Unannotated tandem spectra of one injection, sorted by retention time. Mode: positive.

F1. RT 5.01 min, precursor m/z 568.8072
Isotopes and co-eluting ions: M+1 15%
strong (>30%): 176.881
medium (5-30%): 372.768 408.823
weak (<5%): 50.905 98.974 112.123 143.981 157.074 172.031 177.877

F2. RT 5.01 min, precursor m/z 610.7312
strong (>30%): 176.881 314.803 316.796 370.769 414.755
medium (5-30%): 136.946 178.887 355.088 356.088 388.741

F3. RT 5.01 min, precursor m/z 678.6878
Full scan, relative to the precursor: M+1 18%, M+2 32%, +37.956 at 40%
strong (>30%): 176.880 454.721 510.677
medium (5-30%): 178.885 372.763 452.722 456.731 508.684 512.677 554.713

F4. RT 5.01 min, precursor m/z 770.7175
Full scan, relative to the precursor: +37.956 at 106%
strong (>30%): 176.880 412.782 414.777 468.751 470.749 512.750 550.692 566.726 568.725
medium (5-30%): 370.777

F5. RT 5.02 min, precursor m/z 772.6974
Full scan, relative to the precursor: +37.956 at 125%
strong (>30%): 468.757 470.749 550.688 552.699 568.725 606.656
medium (5-30%): 176.883 414.775 452.716 508.678

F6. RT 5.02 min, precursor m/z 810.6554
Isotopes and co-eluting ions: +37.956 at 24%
strong (>30%): 176.881 508.678 552.695 606.656 650.693
medium (5-30%): 454.712 470.752 550.708 570.724 704.656

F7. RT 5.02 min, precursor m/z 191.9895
strong (>30%): 40.025 41.066 43.022 45.976 48.042 54.046 59.903 67.931 79.946 80.077

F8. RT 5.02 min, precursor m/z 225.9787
strong (>30%): 41.973 76.926 77.039 79.039 80.066 80.907 81.071 83.000 130.091 134.105

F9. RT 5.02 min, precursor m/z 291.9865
strong (>30%): 40.960 94.931 176.883 194.007
weak (<5%): 61.942 95.936 136.943 175.889 191.991 255.228

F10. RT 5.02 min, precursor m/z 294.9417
strong (>30%): 96.927 136.943
medium (5-30%): 40.962 94.934 95.940 98.934 141.950 176.893 177.858 193.986

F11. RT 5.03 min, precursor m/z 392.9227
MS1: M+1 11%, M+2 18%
strong (>30%): 136.946 191.991
medium (5-30%): 40.961 94.934 96.930 176.880 195.005 196.007 197.008 294.937

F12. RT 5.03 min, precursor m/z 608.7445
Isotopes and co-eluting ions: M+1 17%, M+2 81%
strong (>30%): 136.943 176.878 234.925 314.800 412.776
medium (5-30%): 159.023 162.906 452.722 453.981 454.715

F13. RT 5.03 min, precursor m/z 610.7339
strong (>30%): 176.878 234.928 314.795 316.791 370.769 414.786
medium (5-30%): 136.941 178.880 218.952 412.788

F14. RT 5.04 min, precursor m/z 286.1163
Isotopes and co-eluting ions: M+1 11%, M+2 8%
strong (>30%): 63.094 64.913 69.040 69.969 78.047 79.996 85.101 86.892 93.036 261.285

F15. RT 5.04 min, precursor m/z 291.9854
strong (>30%): 94.931 176.885 194.006
medium (5-30%): 40.963 136.943 142.052 191.991 194.166 212.781 233.951

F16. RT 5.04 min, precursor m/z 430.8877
strong (>30%): 136.945
medium (5-30%): 234.923
weak (<5%): 178.876

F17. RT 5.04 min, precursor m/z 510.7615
strong (>30%): 136.945 176.876 314.796
medium (5-30%): 178.882
weak (<5%): 112.120 118.878 175.025 234.928 306.793 454.707

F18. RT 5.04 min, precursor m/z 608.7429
strong (>30%): 136.946 176.883 234.930 314.798 412.785
medium (5-30%): 178.889 308.790 334.882 452.710 454.710

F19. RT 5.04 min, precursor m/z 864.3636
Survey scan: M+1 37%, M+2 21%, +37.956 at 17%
strong (>30%): 864.365
medium (5-30%): 176.878 510.760 570.792 608.753
weak (<5%): 372.845 374.839 472.825 526.790 706.702

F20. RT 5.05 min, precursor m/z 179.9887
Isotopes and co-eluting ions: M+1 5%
strong (>30%): 40.967 45.035 54.047 56.965 57.074 63.021 71.985 76.085 79.052 89.061

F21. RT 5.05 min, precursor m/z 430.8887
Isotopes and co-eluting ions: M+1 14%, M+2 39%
strong (>30%): 136.945
medium (5-30%): 234.923
weak (<5%): 176.882

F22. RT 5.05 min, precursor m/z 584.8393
strong (>30%): 136.943 176.880 234.923
medium (5-30%): 94.934 138.945 178.880 191.993 192.913 236.924 290.894

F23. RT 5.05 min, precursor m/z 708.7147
strong (>30%): 176.878 370.763 372.853 412.774 414.781 468.745 512.753
medium (5-30%): 178.880 234.928 566.736

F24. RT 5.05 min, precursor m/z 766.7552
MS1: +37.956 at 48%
strong (>30%): 176.876 330.831 372.845 374.847 412.777 428.819 510.754 526.793 608.753
medium (5-30%): 472.825

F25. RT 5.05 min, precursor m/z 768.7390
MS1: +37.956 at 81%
strong (>30%): 176.880 412.774 468.748 510.763 512.750 566.730
medium (5-30%): 374.836 414.778 528.795 608.739

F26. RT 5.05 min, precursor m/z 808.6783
strong (>30%): 176.880 550.695 568.722 648.680
medium (5-30%): 452.722 468.752 470.747 552.692 566.733 606.667

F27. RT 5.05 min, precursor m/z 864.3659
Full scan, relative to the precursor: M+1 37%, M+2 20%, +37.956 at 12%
strong (>30%): 864.365
medium (5-30%): 176.880 472.819 510.760 570.799 608.749 706.721
weak (<5%): 372.839 470.826 526.806

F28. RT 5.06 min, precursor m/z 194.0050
strong (>30%): 40.963 48.008 49.923 50.033 51.983 54.932 56.941 57.048 59.011 144.022

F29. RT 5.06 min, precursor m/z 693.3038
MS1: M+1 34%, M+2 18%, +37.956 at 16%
strong (>30%): 693.301
medium (5-30%): 649.270
weak (<5%): 176.881 234.930 236.926 290.896 372.844 619.258 631.266 675.295

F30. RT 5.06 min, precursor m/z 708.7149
strong (>30%): 693.305
medium (5-30%): 176.878 178.876 234.936 370.766 412.776 414.777 468.739 512.769 649.274

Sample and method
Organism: Homo sapiens
MS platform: ABI Sciex 6600 TripleTOF
Sample: material: breast cancer cells; strain: MCF-7; genotype: YEATS4 knockdown; sample source: MCF-7 cell; chromatography: Reversed phase; ACQUITY UPLC BEH Amide (100 x 2.1mm,1.7um)
Project: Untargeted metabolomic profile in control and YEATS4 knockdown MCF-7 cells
